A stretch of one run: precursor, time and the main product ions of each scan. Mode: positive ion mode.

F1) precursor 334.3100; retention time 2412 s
{97.1302, 8} {113.0583, 6} {115.1269, 11} {121.1266, 5} {139.1419, 7} {151.1844, 5}
{167.0893, 5} {177.1970, 4} {182.0241, 5} {190.0682, 10} {194.2361, 4} {195.2405, 6}
{204.2571, 8} {211.0891, 6} {218.2343, 5} {220.1160, 8} {221.1698, 9} {232.2565, 5}
{239.2440, 10} {243.2512, 4} {244.2801, 4} {257.2509, 7} {259.1839, 6} {265.2148, 4}
{280.3160, 5} {285.9732, 10} {288.3272, 7} {289.3236, 4} {290.3360, 4} {292.3417, 10}
{299.3039, 8} {305.3386, 6} {316.3089, 100} {317.3114, 72} {320.3839, 5} {325.0100, 16}

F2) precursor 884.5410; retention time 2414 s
{227.0789, 11} {333.0576, 7} {370.7167, 7} {569.5956, 7} {573.2518, 9} {574.8746, 10}
{605.0497, 7} {624.7795, 7} {679.2096, 9} {686.8293, 8} {699.6400, 27} {708.6018, 8}
{711.6086, 13} {733.4379, 9} {738.6018, 11} {739.8528, 10} {763.9271, 7} {772.6646, 10}
{780.7224, 16} {797.6530, 100} {799.0481, 19} {799.9738, 33} {808.7898, 11} {821.5906, 14}
{825.6686, 27} {826.6990, 28} {828.7500, 8} {835.7460, 9} {838.6107, 9} {840.8105, 12}
{841.5630, 17} {848.6575, 23} {849.7433, 12} {854.7169, 9} {866.6947, 46} {867.6101, 34}

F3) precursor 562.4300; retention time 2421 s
{271.1407, 4} {329.1266, 5} {362.0915, 5} {395.0315, 5} {406.4191, 4} {435.3132, 4}
{436.3383, 6} {444.7321, 7} {445.4326, 6} {467.1133, 47} {473.3606, 15} {474.4455, 14}
{475.3440, 12} {476.3372, 7} {477.2748, 6} {478.3468, 4} {484.2549, 5} {487.7033, 6}
{499.3296, 5} {500.7031, 5} {501.6807, 10} {502.4972, 14} {503.5199, 16} {504.5744, 16}
{505.4765, 7} {506.4588, 11} {517.7027, 4} {518.4667, 13} {519.3246, 8} {520.3218, 5}
{526.5506, 15} {527.4238, 20} {530.6098, 6} {544.3390, 100} {545.3945, 39} {553.9784, 5}

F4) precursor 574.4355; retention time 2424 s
{228.2801, 5} {251.1870, 5} {255.2597, 7} {323.3362, 5} {376.0597, 4} {387.3460, 8}
{389.3555, 4} {428.4858, 4} {431.1906, 8} {457.4647, 5} {463.6861, 6} {473.5032, 10}
{474.4512, 28} {481.2583, 7} {487.4223, 9} {491.4198, 6} {499.4684, 6} {501.3269, 14}
{503.2353, 5} {513.8943, 8} {515.4029, 31} {516.4268, 15} {517.5247, 39} {518.8585, 13}
{519.5184, 9} {529.5222, 7} {530.5145, 5} {531.5576, 5} {539.6118, 12} {543.5630, 7}
{545.6837, 5} {556.6622, 22} {557.4754, 100} {558.3505, 13} {559.4728, 6} {566.3746, 8}

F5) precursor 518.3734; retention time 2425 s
{273.1482, 4} {291.1582, 2} {361.1920, 64} {363.3211, 3} {406.3284, 18} {417.2545, 100}
{473.3170, 54}

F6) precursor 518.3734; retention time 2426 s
{406.3947, 13} {473.3747, 100} {501.4332, 3}

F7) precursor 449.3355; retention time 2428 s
{123.1323, 4} {165.1793, 2} {197.1044, 2} {207.1792, 2} {223.1599, 2} {234.2874, 2}
{242.2933, 7} {265.2353, 4} {279.3217, 2} {295.2444, 4} {305.3311, 4} {323.3579, 3}
{335.4172, 2} {337.3590, 3} {349.4287, 2} {361.3323, 2} {365.3397, 5} {373.3657, 2}
{375.4230, 4} {389.2815, 7} {391.3331, 7} {393.3659, 6} {403.4175, 5} {405.2553, 5}
{407.3473, 3} {413.4539, 10} {419.4742, 14} {431.4319, 100} {432.3820, 13} {433.2433, 7}
{440.7194, 2}

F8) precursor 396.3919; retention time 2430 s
{111.0817, 4} {155.1780, 4} {165.2011, 3} {179.1831, 2} {207.1759, 3} {223.1103, 2}
{229.1414, 3} {233.2903, 2} {251.1883, 2} {253.2304, 3} {259.1143, 3} {267.3115, 3}
{268.3023, 2} {270.3366, 3} {281.2662, 4} {285.3203, 3} {294.2342, 3} {298.3076, 3}
{308.7260, 3} {309.3628, 3} {310.3659, 5} {311.3256, 2} {312.3138, 5} {322.3315, 3}
{336.4116, 9} {337.2711, 8} {340.3622, 12} {361.6669, 3} {364.4404, 7} {366.4105, 6}
{368.4382, 20} {369.2416, 3} {378.4004, 100} {379.3213, 19} {380.0628, 3}

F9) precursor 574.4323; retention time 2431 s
{149.0314, 4} {185.1617, 5} {227.2199, 24} {228.2159, 4} {255.2384, 13} {256.3117, 11}
{264.1869, 6} {283.2372, 5} {291.3599, 7} {370.3004, 4} {384.3737, 4} {385.3402, 4}
{427.3507, 12} {443.5130, 6} {459.5053, 5} {460.3891, 6} {473.3185, 32} {474.2509, 5}
{481.2838, 4} {487.4389, 4} {489.3930, 13} {497.4054, 12} {501.3738, 4} {511.4303, 8}
{513.2471, 4} {514.2030, 6} {515.3683, 23} {516.4982, 100} {517.4769, 11} {518.4033, 17}
{530.1456, 7} {539.4828, 16} {555.7465, 29} {556.5144, 58} {557.4800, 38} {559.3695, 5}

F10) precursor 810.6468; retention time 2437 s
{184.0845, 28} {208.0268, 20} {223.2114, 3} {291.2125, 5} {338.3608, 3} {361.4042, 3}
{417.0694, 5} {469.4693, 5} {473.3545, 10} {511.3929, 3} {523.9100, 3} {546.4099, 4}
{590.5277, 3} {603.6023, 13} {609.6562, 3} {625.6903, 59} {627.6190, 13} {638.5370, 3}
{669.6729, 22} {681.4205, 3} {688.6833, 4} {693.7649, 4} {705.7698, 6} {712.7250, 23}
{713.7701, 6} {723.6295, 32} {724.4879, 3} {725.5380, 17} {733.4666, 3} {742.5436, 6}
{748.4915, 3} {751.5682, 100} {752.5988, 8} {792.6537, 22} {793.7467, 70} {802.0541, 7}

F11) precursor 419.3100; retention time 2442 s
{85.0952, 17} {127.0636, 73} {149.0027, 9} {167.0067, 4} {211.2346, 2} {261.1117, 6}
{275.0945, 100} {279.3056, 4} {289.1948, 5} {293.2408, 59} {307.2792, 5} {345.3303, 3}
{361.3412, 3} {362.3100, 15} {363.3385, 44} {373.2271, 2} {383.4659, 4} {401.4289, 34}
{402.4397, 3}

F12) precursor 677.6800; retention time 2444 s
{322.3993, 5} {338.3723, 48} {339.3970, 100} {340.3823, 53} {617.7067, 2} {619.6971, 3}
{621.5127, 3} {659.5668, 10} {660.5812, 3} {661.6248, 3}

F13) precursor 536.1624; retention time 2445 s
{147.0655, 3} {149.0447, 63} {167.0552, 19} {221.0840, 12} {223.0633, 8} {225.0426, 9}
{239.0945, 6} {281.0508, 60} {283.0302, 2} {299.0614, 100} {326.9653, 8} {341.0175, 7}
{344.9758, 33} {355.0692, 3} {359.0280, 14} {415.0359, 15}

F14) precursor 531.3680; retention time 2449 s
{132.0446, 5} {195.1549, 7} {213.1149, 5} {219.0890, 6} {221.1451, 6} {227.2596, 8}
{257.2588, 5} {267.2635, 5} {283.2403, 5} {287.2807, 5} {293.2255, 17} {297.2830, 6}
{329.0912, 6} {361.7176, 7} {395.4017, 7} {415.3152, 5} {445.5053, 6} {446.2898, 5}
{457.4721, 6} {459.3626, 16} {467.4694, 5} {470.4200, 7} {471.5248, 11} {472.3548, 5}
{473.4925, 14} {474.3904, 10} {475.3446, 84} {485.4438, 8} {487.1702, 16} {488.5155, 11}
{489.4170, 5} {495.3492, 18} {503.5024, 10} {512.4418, 17} {513.4401, 100} {514.3688, 11}

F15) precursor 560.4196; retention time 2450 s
{123.1151, 4} {186.2326, 4} {195.0036, 5} {234.1215, 4} {345.6790, 4} {397.3670, 9}
{417.2512, 5} {420.4392, 4} {447.3665, 6} {499.3110, 12} {517.3256, 100} {529.0834, 4}

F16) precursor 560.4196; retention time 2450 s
{138.1611, 5} {151.1141, 4} {163.1524, 4} {305.3359, 6} {322.3194, 5} {323.2666, 5}
{360.3812, 9} {363.4191, 5} {389.1169, 4} {403.3973, 4} {421.5003, 5} {447.5248, 8}
{448.7189, 7} {472.6965, 8} {473.4310, 27} {475.5403, 6} {485.9835, 4} {494.8990, 5}
{498.7859, 6} {499.4079, 100} {500.4901, 23} {501.4774, 13} {502.4878, 17} {503.6099, 5}
{504.5194, 6} {515.4244, 14} {517.3031, 74} {518.3544, 5} {524.7535, 5} {525.4426, 7}
{528.6793, 5} {541.6851, 8} {542.5677, 77} {543.5083, 66} {544.5406, 5} {552.0172, 5}

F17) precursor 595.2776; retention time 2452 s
{239.2433, 25} {322.0151, 20} {576.4917, 4} {578.1776, 100}

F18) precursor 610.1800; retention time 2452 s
{147.0653, 2} {149.0447, 46} {167.0552, 14} {221.0839, 55} {225.0426, 7} {239.0944, 37}
{266.9985, 13} {268.9776, 3} {281.0507, 26} {285.0093, 97} {299.0613, 49} {326.9656, 3}
{339.0386, 2} {344.9761, 15} {355.0693, 100} {359.0286, 3} {400.9841, 27} {415.0361, 8}
{418.9948, 18}

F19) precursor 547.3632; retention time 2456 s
{219.2205, 3} {255.2874, 3} {263.2742, 5} {265.3016, 3} {311.2516, 3} {319.3040, 5}
{387.3547, 3} {391.1843, 3} {399.3224, 6} {404.3980, 3} {431.4818, 3} {433.4318, 3}
{435.5101, 7} {437.3850, 3} {443.4289, 3} {446.1749, 4} {447.4596, 4} {453.4558, 3}
{459.4231, 10} {472.5699, 3} {473.5069, 14} {485.5007, 3} {487.4613, 13} {488.5021, 6}
{489.5212, 14} {490.4284, 6} {491.4568, 16} {503.5374, 8} {505.6104, 6} {511.5327, 16}
{512.5818, 3} {515.5195, 4} {528.6006, 17} {529.5823, 100} {530.5322, 41} {538.6523, 3}

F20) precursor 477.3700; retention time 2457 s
{109.0702, 3} {121.0633, 4} {123.1005, 3} {140.0857, 3} {151.1069, 3} {196.1955, 3}
{209.2392, 5} {213.2415, 2} {225.1627, 4} {253.2035, 2} {267.2694, 2} {271.2328, 4}
{293.3439, 2} {309.3401, 3} {337.4126, 3} {355.3592, 3} {357.2599, 3} {361.0858, 2}
{364.3823, 3} {365.2195, 2} {375.3434, 3} {392.2562, 4} {393.4458, 3} {401.3772, 7}
{403.3376, 5} {417.4440, 4} {419.3810, 8} {420.3969, 4} {421.4048, 28} {423.3363, 4}
{441.4540, 11} {442.4636, 2} {445.3817, 16} {447.3793, 2} {459.4664, 100} {460.4014, 29}

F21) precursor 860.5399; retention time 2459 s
{208.0665, 17} {227.2324, 8} {373.2526, 7} {394.3667, 8} {401.2773, 7} {459.4691, 7}
{460.3919, 7} {504.4765, 16} {523.3502, 17} {524.4521, 10} {573.5405, 8} {591.8154, 10}
{600.5524, 7} {651.4406, 8} {653.7609, 9} {663.8475, 9} {674.7437, 11} {675.7212, 68}
{706.7733, 9} {740.7402, 9} {744.6292, 9} {758.0896, 9} {768.0271, 13} {773.6149, 72}
{775.5782, 7} {776.1844, 7} {786.6179, 11} {800.9850, 27} {801.8359, 20} {802.8851, 16}
{804.8094, 8} {806.8762, 7} {819.3890, 14} {828.8196, 21} {842.7241, 50} {843.8397, 100}

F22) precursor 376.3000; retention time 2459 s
{95.0856, 54} {97.9525, 42} {100.9042, 38} {137.1322, 46} {297.3291, 51} {320.1119, 61}
{358.3465, 100}

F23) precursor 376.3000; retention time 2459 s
{99.1327, 1} {119.0025, 1} {123.1100, 1} {157.1611, 2} {169.1075, 1} {179.1188, 1}
{207.2608, 1} {208.2186, 2} {219.1915, 1} {229.2262, 1} {234.2734, 1} {249.1907, 1}
{252.2611, 1} {264.2296, 2} {271.2719, 1} {277.2692, 1} {290.8419, 1} {293.1869, 2}
{299.1349, 1} {302.3625, 1} {309.3492, 1} {313.3702, 1} {318.3694, 3} {319.2472, 1}
{321.1538, 10} {330.2323, 1} {331.3123, 1} {334.3217, 1} {341.1488, 4} {343.3983, 1}
{356.3870, 1} {358.3514, 29} {359.2140, 12} {367.8188, 1} {373.3793, 1} {376.3055, 100}

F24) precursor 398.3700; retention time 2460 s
{128.0067, 7} {141.1188, 2} {186.1497, 3} {195.2240, 4} {199.2162, 4} {238.9841, 2}
{253.0243, 3} {255.1898, 6} {267.2230, 7} {282.1917, 4} {284.2286, 4} {286.2498, 2}
{296.2640, 3} {298.3708, 7} {299.1907, 29} {300.3311, 4} {304.2043, 3} {312.3752, 4}
{323.3187, 4} {335.1642, 5} {338.3771, 58} {339.3277, 3} {340.3565, 10} {341.3974, 5}
{342.1151, 3} {349.4209, 2} {350.3047, 4} {354.8238, 3} {356.4179, 10} {363.3971, 7}
{369.1427, 3} {370.4146, 4} {379.3794, 2} {380.4521, 100} {381.4270, 29} {385.3657, 2}

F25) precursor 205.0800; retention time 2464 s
{93.0697, 23} {95.0856, 19} {106.8998, 9} {107.0854, 42} {109.1010, 35} {121.1009, 94}
{123.1166, 22} {135.0799, 20} {135.1166, 100} {147.1671, 9} {149.1321, 83} {150.8727, 8}
{163.1117, 22} {163.1484, 31} {177.1259, 13} {187.1119, 20}

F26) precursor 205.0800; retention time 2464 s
{70.9160, 2} {81.0156, 6} {95.1331, 7} {97.1063, 6} {100.8653, 3} {107.1288, 19}
{109.1344, 13} {121.1290, 40} {123.1091, 30} {135.1801, 47} {136.1018, 3} {149.0814, 100}
{150.0651, 5} {159.1366, 5} {163.0520, 34} {163.9517, 3} {177.1104, 29} {179.1828, 3}
{187.1330, 67} {188.1336, 3}

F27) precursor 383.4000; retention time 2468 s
{137.0554, 3} {173.1436, 2} {195.2021, 3} {197.1665, 3} {211.1753, 2} {243.1194, 3}
{247.2095, 2} {251.1598, 3} {253.2770, 3} {257.2350, 4} {265.2349, 2} {267.2872, 5}
{269.2681, 3} {271.2419, 5} {281.2684, 5} {283.3539, 3} {285.3378, 30} {295.1759, 5}
{297.3488, 2} {305.3387, 4} {308.3477, 3} {309.2698, 6} {313.3245, 5} {321.3321, 2}
{323.2854, 12} {324.3677, 3} {327.1046, 9} {337.3182, 4} {338.4078, 11} {341.4017, 3}
{347.4105, 8} {351.4312, 6} {353.3633, 2} {355.4176, 7} {365.3457, 100} {366.2435, 13}

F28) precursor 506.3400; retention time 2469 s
{108.0438, 27} {116.9113, 23} {120.9658, 34} {123.1164, 38} {137.1323, 27} {138.8951, 22}
{241.0045, 24} {261.0831, 17} {283.2622, 75} {300.3263, 32} {349.0123, 19} {351.9614, 35}
{386.2766, 45} {401.3644, 20} {408.2575, 44} {488.4538, 77} {488.9468, 100}

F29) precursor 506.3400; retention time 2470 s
{121.1192, 3} {169.0190, 3} {195.1205, 4} {266.1556, 3} {283.2771, 9} {300.3425, 12}
{320.0626, 3} {323.3614, 5} {357.3835, 3} {359.3509, 4} {371.3516, 3} {372.3626, 3}
{376.3823, 5} {380.3117, 5} {408.3626, 21} {409.3849, 7} {421.1956, 8} {422.3061, 4}
{432.4894, 3} {433.4383, 4} {446.4529, 11} {448.2451, 10} {460.4770, 12} {462.7393, 12}
{463.7775, 3} {464.6515, 3} {470.5685, 10} {471.4047, 4} {476.3295, 3} {478.5375, 3}
{487.7753, 9} {488.4930, 100} {489.4546, 45} {490.3976, 4} {497.7483, 16} {498.6088, 6}

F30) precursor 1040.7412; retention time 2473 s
{227.1164, 56} {255.1877, 100} {299.2556, 2} {359.3745, 4} {387.4233, 3} {487.3282, 3}
{515.4370, 2} {559.5247, 3} {1023.7462, 23}

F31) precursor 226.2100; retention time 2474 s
{97.1011, 5} {100.1121, 82} {105.0333, 4} {109.1011, 5} {114.0912, 5} {121.1011, 5}
{123.1167, 19} {128.1069, 5} {135.1169, 4} {141.1272, 28} {142.1225, 6} {143.1178, 5}
{150.1275, 15} {155.1178, 6} {166.0839, 6} {166.1588, 9} {167.1540, 100} {168.1743, 4}
{191.1791, 13} {208.1692, 5} {209.1645, 5} {209.1896, 9}

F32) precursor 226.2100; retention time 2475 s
{72.0969, 3} {86.0844, 27} {111.0098, 6} {123.1375, 6} {126.1474, 2} {127.1177, 2}
{135.1480, 2} {136.1324, 3} {138.1553, 3} {141.1502, 8} {142.1678, 6} {154.9709, 7}
{156.1368, 7} {159.1679, 3} {166.0661, 37} {167.1125, 100} {169.1405, 3} {170.1124, 3}
{173.1381, 4} {184.0910, 4} {191.1894, 27} {192.1781, 3} {208.1985, 50} {209.2222, 92}
{210.1073, 3}

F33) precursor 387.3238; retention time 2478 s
{173.1028, 8} {201.1119, 100} {201.9146, 2} {219.1141, 10} {255.1727, 3} {331.3080, 3}
{352.4247, 6} {369.3722, 10} {370.3822, 27}

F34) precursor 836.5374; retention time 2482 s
{184.1597, 3} {207.9498, 8} {227.2297, 14} {283.2138, 4} {309.3455, 6} {357.2076, 4}
{431.2704, 2} {434.7170, 2} {499.4577, 4} {507.1808, 2} {509.2462, 2} {561.8070, 2}
{629.8983, 5} {651.6453, 100} {688.5555, 3} {708.7789, 2} {738.6560, 4} {748.0968, 2}
{748.7838, 4} {749.7115, 39} {751.6708, 3} {755.6747, 2} {776.6439, 3} {777.6884, 23}
{796.3051, 2} {801.7148, 2} {804.6863, 4} {818.7397, 9} {819.6564, 10}

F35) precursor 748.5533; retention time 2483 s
{184.0416, 4} {199.1672, 3} {227.2066, 100} {227.9749, 3} {255.2102, 4} {650.7384, 2}
{730.7742, 12} {731.6614, 55}

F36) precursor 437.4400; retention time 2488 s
{95.0645, 16} {97.0826, 18} {109.0741, 35} {111.1090, 22} {123.1123, 36} {125.0812, 30}
{137.1102, 31} {139.1153, 20} {149.1454, 9} {151.1102, 74} {153.1379, 16} {165.1490, 38}
{167.2100, 5} {177.1264, 9} {179.1313, 25} {191.1438, 23} {193.1763, 54} {207.1592, 17}
{233.2267, 16} {235.2301, 14} {249.2326, 9} {251.2422, 7} {275.3096, 15} {296.3368, 7}
{297.2929, 8} {317.3598, 8} {323.2295, 8} {324.9631, 7} {331.4112, 5} {359.3732, 9}
{377.3756, 16} {381.4236, 5} {393.4432, 26} {401.4797, 60} {419.4331, 100} {420.5076, 6}

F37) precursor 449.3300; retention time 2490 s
{109.1355, 3} {123.0155, 5} {151.1205, 4} {153.0966, 2} {179.1087, 3} {195.1618, 3}
{249.3050, 3} {263.1931, 3} {265.2160, 3} {279.2307, 3} {281.2838, 4} {284.2778, 2}
{319.0710, 2} {321.3853, 4} {323.1867, 5} {339.2923, 2} {347.2951, 5} {348.3378, 4}
{349.4133, 4} {361.2215, 5} {373.3999, 3} {375.0942, 3} {376.2565, 2} {387.4007, 4}
{389.3360, 14} {392.3633, 5} {393.3399, 7} {403.4725, 4} {404.3677, 3} {407.4600, 3}
{414.3885, 2} {417.4070, 3} {419.3480, 8} {431.3842, 100} {432.3383, 11} {433.1351, 12}

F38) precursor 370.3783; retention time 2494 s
{227.1285, 2} {282.1531, 4} {284.0791, 2} {285.0089, 3} {296.3439, 2} {298.3217, 2}
{305.3629, 2} {308.2376, 3} {310.1810, 8} {311.1944, 2} {312.1389, 2} {313.1957, 4}
{314.2984, 12} {323.3921, 3} {324.3983, 8} {325.2781, 12} {326.3555, 6} {328.1220, 4}
{334.3603, 3} {335.2869, 3} {336.3977, 2} {338.3516, 3} {352.3840, 100} {353.3611, 23}
{355.2007, 2}

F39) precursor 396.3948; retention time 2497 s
{125.9501, 3} {157.0895, 2} {256.2210, 2} {270.1524, 2} {282.3122, 3} {283.3262, 3}
{284.3432, 4} {298.3691, 3} {321.3853, 4} {323.3325, 100} {324.2703, 10} {335.2618, 2}
{336.3640, 42} {337.2537, 8} {338.4095, 5} {339.3081, 3} {340.2092, 9} {350.4151, 6}
{352.4090, 4} {354.3668, 67} {360.3162, 7} {361.3371, 3} {366.4486, 4} {378.3639, 81}
{379.2900, 20} {380.2769, 3} {396.3980, 92}

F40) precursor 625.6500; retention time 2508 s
{312.3640, 49} {313.3532, 100} {314.3295, 52} {607.5576, 5} {608.5399, 3}

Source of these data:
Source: Homo sapiens
Mass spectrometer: LTQ Orbitrap Velos
Preparation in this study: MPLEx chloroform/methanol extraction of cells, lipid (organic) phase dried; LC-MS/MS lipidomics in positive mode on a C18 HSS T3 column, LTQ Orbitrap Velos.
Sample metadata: time: 24 h; method: lipidomics LC-MS/MS, HSST3 column, positive mode; treatment: icMERS-CoV infection; material: primary lung fibroblasts
Dataset: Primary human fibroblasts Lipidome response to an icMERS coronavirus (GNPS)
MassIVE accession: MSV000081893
